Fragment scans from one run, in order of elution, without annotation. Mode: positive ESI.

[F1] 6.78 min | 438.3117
(140.0718,100)
(141.0730,7)
(149.0976,9)
(155.0118,8)
(158.9984,6)
(173.0183,6)
(189.0105,5)
(189.1320,5)
(266.2870,71)
(267.2890,15)
(284.2972,20)
(335.1740,9)
(353.1795,8)
(364.2647,6)

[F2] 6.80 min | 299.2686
(81.0741,63)
(83.0896,46)
(93.0738,40)
(95.0894,100)
(97.1049,41)
(105.0733,27)
(107.0890,44)
(109.1049,57)
(119.0889,32)
(121.1044,50)
(133.1043,50)
(135.1199,40)
(147.1195,37)
(149.1354,29)

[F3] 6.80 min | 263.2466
(79.0583,20)
(81.0742,50)
(91.0583,27)
(93.0740,33)
(95.0895,100)
(105.0731,23)
(107.0888,31)
(109.1046,46)
(119.0882,27)
(121.1051,35)
(133.1039,37)
(135.1201,30)
(147.1195,23)
(149.1353,19)

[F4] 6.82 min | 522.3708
(86.1004,5)
(104.1109,27)
(105.1136,1)
(125.0026,7)
(131.0743,1)
(184.0760,100)
(185.0795,6)
(258.1124,3)
(339.2895,4)
(504.3462,4)

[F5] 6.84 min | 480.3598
(86.1009,18)
(104.1107,61)
(105.1121,5)
(125.0028,42)
(149.0984,5)
(165.0939,9)
(166.0658,9)
(181.0286,29)
(184.0760,100)
(185.0812,7)
(240.1018,38)
(310.1450,6)
(355.2172,5)
(356.1523,11)

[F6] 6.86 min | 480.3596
(86.1004,24)
(95.0892,8)
(104.1106,75)
(125.0030,47)
(149.0989,13)
(165.0940,53)
(181.0282,31)
(184.0763,100)
(205.1256,13)
(231.1401,9)
(240.1026,35)
(310.1445,17)
(356.1502,39)
(425.3456,13)

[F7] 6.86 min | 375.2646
(95.0890,5)
(121.1041,4)
(123.0484,16)
(123.0838,5)
(149.0627,13)
(150.0710,7)
(151.0788,100)
(152.0814,10)
(163.0780,12)
(177.0931,12)
(189.0926,6)
(191.1096,23)
(205.1251,5)
(337.2109,4)

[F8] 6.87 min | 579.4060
(135.1203,10)
(141.0217,52)
(147.1199,10)
(159.0317,10)
(161.1353,11)
(187.1510,11)
(203.1823,10)
(241.1976,22)
(255.2133,20)
(259.2078,15)
(367.3377,100)
(368.3410,33)
(385.3484,60)
(386.3521,19)

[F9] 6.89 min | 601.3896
(165.0933,21)
(181.0150,4)
(199.0238,60)
(200.0277,5)
(217.0339,43)
(221.1580,5)
(263.2394,6)
(264.2450,5)
(317.2108,5)
(341.1244,5)
(425.3405,100)
(426.3448,35)
(427.3471,4)
(599.3984,8)

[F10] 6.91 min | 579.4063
(135.1210,11)
(141.0217,42)
(147.1203,11)
(179.1829,10)
(187.1497,11)
(215.1817,10)
(241.1968,22)
(255.2136,18)
(259.2086,14)
(367.3375,100)
(368.3418,37)
(385.3476,63)
(386.3510,19)
(577.3591,10)

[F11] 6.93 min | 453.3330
(107.0887,17)
(109.1036,14)
(115.0399,100)
(135.1216,19)
(137.0627,30)
(145.1039,18)
(151.0768,26)
(165.0949,37)
(177.0941,14)
(191.1106,22)
(198.1252,15)
(337.2213,13)
(357.2808,12)
(361.2802,20)

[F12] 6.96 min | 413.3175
(95.0896,7)
(109.1039,9)
(121.1050,8)
(123.0477,7)
(123.1192,9)
(135.1212,15)
(137.0626,100)
(147.1208,8)
(151.0783,6)
(163.0789,13)
(177.0941,57)
(178.0967,8)
(189.0933,9)
(191.1098,21)

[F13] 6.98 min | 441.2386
(95.0902,24)
(109.1042,20)
(119.0879,11)
(133.1055,13)
(144.0830,17)
(147.1200,10)
(149.1000,100)
(151.0775,20)
(161.1335,11)
(165.0935,32)
(175.1496,13)
(189.1301,58)
(203.1439,11)
(425.3399,10)

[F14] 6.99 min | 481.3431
(104.1122,23)
(109.1015,21)
(149.1009,54)
(161.1315,19)
(165.0933,60)
(184.0764,33)
(187.0403,48)
(197.0830,23)
(205.1238,31)
(224.0954,46)
(240.1072,19)
(317.2464,100)
(318.2484,22)
(479.2830,31)

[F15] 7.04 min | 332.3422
(91.0583,65)
(92.0611,5)
(109.1045,5)
(240.2707,100)
(241.2712,12)

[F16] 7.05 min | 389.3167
(95.0889,26)
(107.0881,26)
(121.1041,42)
(133.1048,25)
(135.1196,55)
(147.1197,51)
(149.1354,49)
(161.1351,54)
(163.1507,25)
(201.1665,28)
(215.1818,48)
(321.2591,26)
(371.2970,100)
(372.3014,27)

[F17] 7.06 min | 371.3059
(95.0902,50)
(107.0887,90)
(109.1043,71)
(119.0888,55)
(121.1045,60)
(133.1043,87)
(135.1201,100)
(145.1037,64)
(147.1194,87)
(149.1350,70)
(161.1358,88)
(175.1511,73)
(201.1662,66)
(215.1813,78)

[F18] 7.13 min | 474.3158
(131.0723,29)
(133.1059,17)
(135.1174,12)
(147.1218,14)
(149.0981,22)
(151.0789,13)
(165.0941,68)
(189.1647,12)
(201.0991,33)
(205.1266,12)
(223.1294,13)
(230.1188,25)
(438.2901,100)
(438.7890,30)

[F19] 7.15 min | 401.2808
(95.0896,4)
(123.0839,3)
(135.1208,5)
(137.0621,4)
(149.1353,6)
(150.0692,3)
(151.0786,100)
(152.0828,12)
(177.0918,12)
(189.0931,3)
(191.1096,27)
(192.1114,3)
(203.1089,3)
(205.1250,10)

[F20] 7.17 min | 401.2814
(107.0888,5)
(121.1049,3)
(123.0833,3)
(135.1201,5)
(151.0787,100)
(152.0818,10)
(177.0936,9)
(177.1303,3)
(189.0940,4)
(191.1096,39)
(192.1145,5)
(195.1397,3)
(203.1078,3)
(205.1244,14)

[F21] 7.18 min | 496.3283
(98.9885,41)
(116.0759,12)
(117.0937,12)
(149.1003,16)
(155.0142,100)
(184.0761,49)
(467.3105,35)
(493.2906,17)

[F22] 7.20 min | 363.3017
(81.0765,3)
(97.1040,3)
(111.0495,4)
(123.0473,100)
(124.0500,9)
(137.0631,34)
(149.0635,22)
(151.0788,5)
(163.0782,34)
(177.0956,5)

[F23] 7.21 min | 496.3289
(98.9878,49)
(117.0574,18)
(155.0138,100)
(184.0760,41)
(389.2208,19)
(462.2679,24)
(467.3112,26)
(467.8127,25)

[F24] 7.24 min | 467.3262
(126.0691,2)
(147.1198,2)
(149.1002,2)
(151.0786,8)
(152.0811,2)
(166.0914,2)
(193.1233,3)
(194.1317,7)
(315.2328,2)
(317.2467,100)
(318.2510,16)
(319.2597,2)
(464.3025,4)
(465.2993,7)

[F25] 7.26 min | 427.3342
(107.0885,3)
(123.0836,4)
(123.1206,2)
(135.1204,5)
(149.1366,2)
(151.0784,100)
(152.0820,10)
(165.0928,4)
(177.0943,5)
(191.1095,20)
(192.1121,3)
(205.1243,11)
(217.1235,2)
(339.2221,2)

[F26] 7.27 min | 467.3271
(149.1000,4)
(151.0788,5)
(166.0895,2)
(176.1171,1)
(193.1248,2)
(194.1297,7)
(261.1835,2)
(275.1997,2)
(315.2295,3)
(317.2465,100)
(318.2495,17)
(319.2549,4)
(381.2417,2)
(465.2987,13)

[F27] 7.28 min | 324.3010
(67.0596,27)
(79.0590,24)
(81.0743,85)
(91.0583,19)
(93.0738,30)
(95.0895,100)
(107.0889,22)
(109.1049,56)
(119.0890,23)
(121.1049,22)
(123.1205,19)
(133.1046,27)
(306.2814,89)
(307.2678,30)

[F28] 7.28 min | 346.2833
(179.1452,100)
(273.1749,19)

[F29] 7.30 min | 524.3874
(86.1008,4)
(104.1105,25)
(117.0947,1)
(125.0035,4)
(131.0733,5)
(184.0761,100)
(185.0783,8)
(258.1141,2)
(341.3064,4)
(342.3133,1)
(489.3219,4)
(489.8266,2)
(506.3633,5)
(507.3734,1)

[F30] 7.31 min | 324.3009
(62.0655,19)
(67.0594,32)
(79.0585,19)
(81.0743,79)
(93.0737,31)
(95.0895,100)
(107.0893,21)
(109.1050,52)
(119.0891,19)
(121.1047,19)
(133.1045,24)
(186.2247,26)
(306.2814,77)
(307.2671,25)

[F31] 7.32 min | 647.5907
(62.0651,3)
(95.0898,2)
(109.1045,2)
(245.2266,3)
(263.2412,4)
(306.2807,5)
(307.2647,6)
(321.2418,2)
(324.2917,100)
(325.2963,24)
(326.2959,2)
(346.2736,17)
(347.2780,5)
(645.4299,3)

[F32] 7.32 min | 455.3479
(109.1040,6)
(115.0404,100)
(133.1041,9)
(147.1184,7)
(149.1009,6)
(149.1362,6)
(151.0778,9)
(199.1435,7)
(203.1087,5)
(215.1799,6)
(307.2615,6)
(363.2840,18)
(453.2635,9)

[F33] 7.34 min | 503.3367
(109.1050,6)
(131.0739,19)
(192.0486,6)
(194.1106,5)
(201.0988,9)
(230.1147,5)
(389.2563,5)
(467.2453,5)
(467.3106,100)
(467.8117,74)
(468.3139,16)
(500.3775,10)
(501.3214,9)
(501.3586,16)

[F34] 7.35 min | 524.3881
(86.1002,3)
(87.0487,4)
(104.1106,24)
(117.0958,5)
(125.0031,6)
(131.0733,3)
(175.1352,3)
(184.0762,100)
(185.0799,6)
(258.1123,4)
(341.3083,6)
(489.3213,5)
(489.8243,5)
(506.3596,3)

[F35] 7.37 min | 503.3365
(117.0972,13)
(122.0298,12)
(131.0729,22)
(197.1393,9)
(201.0933,9)
(389.2535,9)
(447.2988,9)
(467.3107,100)
(467.8159,56)
(468.3153,18)
(500.3780,28)
(501.3123,8)
(501.3498,12)
(501.3843,13)

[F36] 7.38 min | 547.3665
(99.0846,8)
(103.0425,9)
(104.1095,21)
(117.0963,12)
(125.0020,6)
(175.1341,9)
(184.0764,100)
(236.0765,7)
(375.2021,9)
(487.2855,8)
(511.3397,9)
(518.3436,10)
(532.3766,6)
(545.3618,8)

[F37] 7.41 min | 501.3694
(87.0474,13)
(99.0872,9)
(117.0924,13)
(175.1366,22)
(337.2767,10)
(467.3073,36)
(467.8108,31)
(468.3172,12)
(499.3287,91)
(499.3762,100)

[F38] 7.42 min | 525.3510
(104.1099,24)
(117.0949,7)
(125.0021,7)
(184.0764,100)
(185.0757,7)
(331.1745,4)
(341.3080,9)
(342.3127,4)
(383.1827,4)
(389.2214,3)
(447.2618,5)
(496.3318,12)
(496.8334,6)
(506.3562,8)

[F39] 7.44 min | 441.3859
(95.0903,78)
(107.0891,59)
(109.1052,65)
(121.1044,66)
(133.1044,63)
(135.1199,77)
(147.1207,59)
(149.1358,68)
(161.1358,71)
(163.1507,98)
(175.1516,55)
(203.1822,100)
(215.1806,62)
(229.1976,53)

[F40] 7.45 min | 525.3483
(86.1003,9)
(104.1101,29)
(117.0949,7)
(125.0015,6)
(145.0896,4)
(159.1048,7)
(184.0767,100)
(341.3017,6)
(389.2170,5)
(496.3290,12)
(496.8206,6)
(505.2974,5)
(522.3380,4)
(523.3212,5)

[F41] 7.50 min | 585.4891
(95.0897,10)
(109.1048,14)
(123.1208,12)
(131.0753,8)
(135.1198,9)
(137.1365,9)
(161.1354,11)
(235.2101,9)
(253.2178,9)
(261.2244,22)
(279.2347,100)
(280.2375,25)
(297.2447,23)
(583.3605,11)

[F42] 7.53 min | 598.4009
(99.0844,39)
(117.0942,100)
(131.0753,41)
(175.1353,94)
(233.1759,87)
(337.2567,40)
(361.1839,63)
(457.3308,51)
(462.2666,90)
(463.2768,55)
(562.3738,69)
(562.8685,40)
(569.3762,46)
(569.8810,53)

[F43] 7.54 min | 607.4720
(103.0426,7)
(115.0817,7)
(117.0965,15)
(163.1080,10)
(165.0949,45)
(175.1320,10)
(177.1320,8)
(337.2385,100)
(338.2401,21)
(405.2061,10)
(463.2589,13)
(521.2896,17)
(579.3306,7)
(605.3826,15)

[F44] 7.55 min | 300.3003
(62.0654,16)
(67.0601,5)
(81.0753,7)
(85.1053,20)
(95.0893,36)
(97.1048,7)
(109.1048,12)
(123.1226,7)
(282.2815,100)
(283.2655,74)
(284.2697,7)
(298.3507,5)

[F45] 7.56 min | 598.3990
(87.0486,7)
(103.0436,11)
(115.0784,7)
(117.0948,18)
(307.2252,7)
(311.2219,15)
(337.2502,7)
(462.2660,13)
(477.2630,9)
(569.3740,16)
(569.8823,7)
(595.4536,100)
(596.3335,8)
(596.4571,39)

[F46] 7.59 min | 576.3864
(99.0844,23)
(108.0904,22)
(117.0946,45)
(135.1200,21)
(175.1347,22)
(214.0846,22)
(217.1985,29)
(235.2089,50)
(253.2194,46)
(276.0663,100)
(433.2285,23)
(491.2796,19)
(547.3657,29)
(547.8686,26)

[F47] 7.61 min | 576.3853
(99.0832,33)
(103.0419,33)
(115.0794,50)
(135.1220,34)
(151.1138,34)
(157.1262,41)
(217.1971,64)
(235.2093,87)
(265.0444,45)
(276.0667,100)
(313.2739,34)
(375.1986,56)
(433.2372,77)
(547.3735,89)

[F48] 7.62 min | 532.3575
(99.0829,12)
(103.0807,12)
(108.0913,19)
(117.0944,30)
(131.0727,12)
(157.1252,18)
(165.0934,9)
(175.1386,14)
(496.3313,100)
(496.8315,49)
(497.3346,12)

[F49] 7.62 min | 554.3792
(79.0689,11)
(87.0487,10)
(103.0434,15)
(108.0904,11)
(117.0938,15)
(145.0894,75)
(313.2756,100)
(314.2757,13)
(389.2113,13)
(447.2553,10)
(518.3570,10)
(518.8472,11)
(525.3521,31)
(525.8544,17)

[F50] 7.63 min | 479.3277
(123.1240,7)
(135.1208,8)
(149.1010,8)
(165.0934,43)
(187.0395,39)
(191.1102,9)
(269.1933,7)
(306.2766,8)
(315.2266,12)
(327.1941,45)
(328.2025,16)
(395.2549,100)
(396.2591,44)
(461.3084,16)

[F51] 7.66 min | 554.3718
(87.0494,18)
(117.0583,24)
(133.0900,26)
(175.1331,25)
(313.1988,15)
(313.2780,35)
(331.1724,21)
(389.2185,29)
(447.2575,34)
(517.2946,17)
(518.3475,17)
(525.3531,100)
(525.8542,49)
(551.3853,15)

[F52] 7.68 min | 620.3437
(131.0736,56)
(250.0553,76)
(320.1322,100)
(321.1382,18)
(454.2078,43)
(455.9903,21)
(458.2003,28)
(472.2192,85)
(473.2183,24)
(477.9895,28)
(540.0059,99)
(542.2913,52)
(543.2968,23)
(558.0135,30)

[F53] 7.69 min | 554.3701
(117.0580,52)
(145.0894,57)
(313.2815,42)
(389.2195,66)
(447.2626,56)
(505.3061,37)
(517.2933,81)
(525.3511,100)
(525.8537,74)
(551.3492,44)

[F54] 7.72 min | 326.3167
(62.0659,14)
(69.0742,14)
(81.0744,18)
(83.0906,21)
(93.0738,19)
(95.0894,30)
(97.1059,18)
(107.0891,11)
(109.1055,17)
(121.1041,33)
(135.1205,34)
(149.1356,12)
(308.2970,100)
(309.2828,68)

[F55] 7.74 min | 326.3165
(62.0657,15)
(69.0748,17)
(79.0589,13)
(81.0744,25)
(83.0902,27)
(93.0741,24)
(95.0892,40)
(97.1050,21)
(107.0890,20)
(109.1049,19)
(121.1049,27)
(135.1195,29)
(308.2975,100)
(309.2828,61)

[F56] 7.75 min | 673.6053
(117.0956,1)
(348.2897,100)
(349.2926,24)
(350.2949,2)
(671.3578,1)
(671.4283,32)
(671.9303,22)

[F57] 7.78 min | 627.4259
(87.0491,26)
(99.0847,31)
(103.0417,39)
(117.0956,100)
(137.1096,28)
(175.1366,53)
(233.1772,40)
(389.2525,30)
(419.2257,37)
(535.3036,30)
(593.3486,36)
(598.3998,54)
(598.8986,29)
(624.0261,32)

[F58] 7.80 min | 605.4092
(87.0483,11)
(103.0429,11)
(108.0893,9)
(117.0932,21)
(157.1252,14)
(165.0939,100)
(175.1369,12)
(375.2006,11)
(431.3915,10)
(433.2437,8)
(491.2820,11)
(576.3857,12)
(576.8894,9)
(603.4203,9)

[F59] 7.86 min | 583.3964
(117.0586,26)
(117.0950,46)
(145.0896,37)
(175.1359,22)
(331.1763,30)
(339.2895,32)
(371.2367,24)
(389.2178,48)
(389.2560,25)
(447.2544,32)
(554.3724,100)
(554.8770,34)
(555.3735,23)
(563.3408,24)

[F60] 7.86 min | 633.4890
(99.0858,3)
(103.0803,3)
(115.0792,4)
(117.0943,5)
(131.0728,18)
(319.2258,13)
(337.2373,100)
(338.2407,16)
(348.2596,3)
(353.2354,4)
(538.5193,3)
(598.3981,15)
(598.8984,8)
(631.4561,10)

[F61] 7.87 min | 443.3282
(95.0883,4)
(121.1032,4)
(135.1187,4)
(149.0995,10)
(150.0699,4)
(151.0782,100)
(152.0821,11)
(165.0934,4)
(177.0952,4)
(189.0933,4)
(191.1102,31)
(192.1121,4)
(205.1250,14)
(206.1256,4)

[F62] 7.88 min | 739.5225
(86.1007,72)
(116.0744,56)
(120.0846,65)
(233.1678,31)
(261.1630,14)
(263.1414,95)
(264.1452,19)
(346.2755,21)
(364.2845,18)
(459.3599,100)
(460.3636,30)
(477.3705,16)
(737.4869,49)
(737.9885,47)

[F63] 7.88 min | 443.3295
(107.0873,6)
(109.1058,4)
(121.1046,4)
(149.1008,6)
(151.0784,100)
(152.0826,17)
(161.1352,5)
(165.0953,6)
(177.0961,10)
(189.0940,6)
(191.1100,34)
(192.1127,5)
(205.1252,31)
(206.1292,4)

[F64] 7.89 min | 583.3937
(99.0850,17)
(117.0948,30)
(145.0903,100)
(157.1235,19)
(175.1350,31)
(339.2893,57)
(340.2989,21)
(389.2162,23)
(447.2587,26)
(447.2991,14)
(554.3790,79)
(554.8757,19)
(555.3786,28)
(563.3344,19)

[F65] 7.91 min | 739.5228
(86.1001,13)
(108.0889,4)
(116.0740,9)
(117.0943,7)
(120.0838,11)
(175.1371,4)
(233.1720,6)
(263.1402,18)
(346.2721,4)
(364.2871,4)
(459.3586,18)
(460.3651,6)
(737.4867,100)
(737.9880,89)

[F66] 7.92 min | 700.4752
(87.0485,37)
(99.0831,29)
(103.0440,27)
(108.0898,35)
(115.0782,37)
(117.0950,100)
(157.1268,61)
(175.1351,87)
(177.1174,25)
(233.1761,56)
(333.1539,31)
(507.2776,24)
(671.4445,32)
(697.4292,23)

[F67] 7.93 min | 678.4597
(87.0481,76)
(103.0430,37)
(108.0884,64)
(115.0789,26)
(117.0941,100)
(131.0722,22)
(133.0900,34)
(157.1246,23)
(175.1347,70)
(233.1787,41)
(405.2099,23)
(649.4367,22)
(675.4432,32)
(676.4509,21)

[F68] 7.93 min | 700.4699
(99.0845,57)
(108.0903,41)
(117.0952,92)
(133.0886,71)
(157.1045,38)
(157.1243,47)
(175.1365,83)
(233.1776,100)
(313.2001,34)
(447.2968,30)
(449.2432,27)
(507.2803,42)
(623.3569,32)
(653.4144,27)

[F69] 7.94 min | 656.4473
(87.0480,100)
(103.0433,46)
(108.0888,43)
(115.0802,45)
(117.0938,93)
(131.0740,31)
(157.1249,82)
(175.1369,76)
(233.1765,47)
(596.0575,30)
(620.4147,31)
(620.9163,34)
(627.4209,31)
(651.3873,32)

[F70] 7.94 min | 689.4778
(99.0841,39)
(103.0417,43)
(115.0784,55)
(117.0952,100)
(157.1256,43)
(175.1374,61)
(233.1777,55)
(333.1538,52)
(391.1913,44)
(449.2339,61)
(507.2760,40)
(623.3627,61)
(681.4037,47)
(686.4172,59)

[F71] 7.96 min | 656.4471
(87.0488,55)
(103.0416,40)
(108.0900,55)
(115.0784,39)
(117.0941,100)
(157.1245,40)
(175.1356,76)
(233.1763,24)
(361.1852,38)
(419.2284,26)
(477.2690,27)
(593.3521,25)
(627.4175,49)
(627.9203,34)

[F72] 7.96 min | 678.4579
(87.0488,30)
(103.0442,44)
(108.0903,38)
(115.0791,40)
(117.0950,100)
(157.1255,28)
(175.1365,67)
(233.1805,27)
(347.1673,44)
(447.2963,25)
(579.3427,24)
(649.4311,36)
(649.9332,35)
(675.4417,33)

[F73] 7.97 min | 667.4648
(99.0841,25)
(103.0431,37)
(115.0779,25)
(117.0947,53)
(175.1358,38)
(347.1710,32)
(358.2835,26)
(405.2119,49)
(463.2540,32)
(521.2958,34)
(579.3386,44)
(637.3744,31)
(664.4219,28)
(665.4964,100)

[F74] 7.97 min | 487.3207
(109.1047,9)
(123.1207,10)
(163.1521,6)
(181.0878,6)
(195.1032,7)
(197.0844,100)
(198.0862,10)
(219.1048,7)
(223.1015,9)
(231.1039,19)
(235.0994,13)
(251.1302,6)
(484.3771,7)
(487.3145,7)

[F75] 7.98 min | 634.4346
(87.0472,55)
(99.0842,47)
(108.0892,51)
(115.0804,38)
(117.0951,100)
(137.1101,44)
(157.1254,72)
(175.1349,63)
(233.1786,28)
(337.2422,37)
(538.5164,43)
(605.4058,34)
(605.9158,30)
(631.4424,39)

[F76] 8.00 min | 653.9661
(103.0411,29)
(117.0942,86)
(175.1342,66)
(176.1364,30)
(361.1898,37)
(419.2246,36)
(535.3002,27)
(627.4154,32)
(627.9227,34)
(649.9294,24)
(650.4393,100)
(650.9526,45)
(651.3895,47)
(651.4325,39)

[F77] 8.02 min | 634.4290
(87.0467,39)
(103.0434,44)
(108.0903,47)
(117.0949,100)
(157.1260,89)
(175.1358,74)
(433.2393,60)
(491.2811,42)
(538.5235,59)
(549.3247,40)
(605.4106,64)
(605.9036,47)
(631.4440,43)
(632.4594,41)

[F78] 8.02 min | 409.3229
(93.0735,8)
(107.0903,6)
(109.1046,6)
(113.0036,6)
(119.0875,5)
(123.0850,6)
(149.1003,13)
(151.0783,100)
(152.0827,7)
(161.1355,6)
(189.1306,6)
(191.1094,41)
(203.1858,9)
(205.1290,10)

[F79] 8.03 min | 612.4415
(87.0482,89)
(99.0842,73)
(108.0896,100)
(115.0785,46)
(117.0944,92)
(131.0739,49)
(137.1099,41)
(157.1257,39)
(175.1341,62)
(279.2344,38)
(583.3942,43)
(583.8964,32)
(609.3454,97)
(610.3367,33)

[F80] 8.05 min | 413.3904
(99.0848,5)
(149.0994,100)
(150.0712,5)
(150.1028,10)
(151.0786,48)
(161.1340,5)
(174.1068,7)
(175.1114,5)
(189.0984,5)
(189.1291,51)
(190.1348,10)
(191.1097,16)
(203.1448,6)
(205.1255,8)

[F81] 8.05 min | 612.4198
(99.0835,31)
(108.0894,19)
(117.0946,40)
(157.1271,31)
(184.0794,31)
(261.2273,23)
(279.2335,100)
(313.2070,18)
(552.3639,18)
(583.3937,51)
(583.8867,36)
(584.3951,21)
(609.3459,33)
(610.3482,21)

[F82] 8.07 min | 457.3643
(95.0894,6)
(109.1019,9)
(119.0901,4)
(121.1038,5)
(135.1222,5)
(149.1363,5)
(162.0271,12)
(164.0877,4)
(165.0937,100)
(166.0960,12)
(177.0941,4)
(189.1339,4)
(191.1071,6)
(205.1219,10)

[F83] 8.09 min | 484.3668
(186.0675,3)
(190.0894,2)
(321.2777,100)
(322.2835,19)
(323.2826,2)
(481.2606,3)
(481.3237,7)
(481.3636,24)
(482.2577,2)
(482.3684,17)

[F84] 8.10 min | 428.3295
(81.0764,2)
(103.0575,4)
(107.0883,3)
(109.1046,4)
(120.0842,100)
(121.0870,12)
(123.1229,3)
(131.0530,4)
(149.0620,4)
(149.0992,5)
(151.0776,8)
(165.0948,16)
(166.0888,44)
(167.0915,3)

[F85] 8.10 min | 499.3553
(321.2769,16)
(322.2810,10)
(441.2121,11)
(481.3300,30)
(482.3282,18)
(483.3438,24)
(484.3510,10)
(496.3156,14)
(497.2831,69)
(497.3598,100)

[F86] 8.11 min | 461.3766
(123.1205,5)
(137.0987,5)
(149.1002,11)
(163.1142,8)
(164.0881,5)
(165.0939,100)
(166.0980,11)
(175.1131,5)
(177.0937,8)
(191.1077,10)
(203.1095,5)
(205.1252,16)
(299.0650,5)
(444.3616,13)

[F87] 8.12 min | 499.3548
(309.2551,8)
(441.2166,27)
(459.2842,7)
(481.3306,36)
(482.3309,9)
(496.3173,13)
(497.2795,100)
(497.3612,68)

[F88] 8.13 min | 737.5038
(117.0946,59)
(157.1257,16)
(175.1357,26)
(233.1786,18)
(493.3650,24)
(594.4234,26)
(595.4229,17)
(596.4155,17)
(640.4314,100)
(641.4310,43)
(693.4650,37)
(694.4591,17)
(719.4714,27)
(735.4944,25)

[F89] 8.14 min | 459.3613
(95.0898,5)
(109.1049,5)
(121.1041,5)
(133.1040,5)
(137.1007,8)
(149.0997,6)
(163.1147,5)
(165.0937,100)
(166.0971,12)
(177.0950,8)
(191.1114,10)
(205.1259,15)
(231.1415,5)
(457.3527,21)

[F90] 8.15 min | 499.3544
(87.0478,6)
(175.1375,6)
(372.2169,16)
(441.2184,34)
(442.2243,7)
(481.3315,8)
(483.3484,7)
(496.3434,7)
(497.1910,6)
(497.2810,100)
(497.3586,43)

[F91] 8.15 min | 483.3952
(175.1137,3)
(187.0371,5)
(194.1303,3)
(321.2781,19)
(322.2771,3)
(331.2619,3)
(395.2925,5)
(399.3294,7)
(400.3279,3)
(453.3690,5)
(480.3160,10)
(481.2581,15)
(481.3668,100)

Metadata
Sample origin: Mus musculus
Acquired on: impact
Time: day 28 post-infection
Material: feces
Method: LC-MS C18 positive ESI, maXis Impact
Latitude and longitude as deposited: 32.84 N, 117.26 W
Extract: 50% methanol
Infection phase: post
Treatment: uninfected control
Health: healthy
Repository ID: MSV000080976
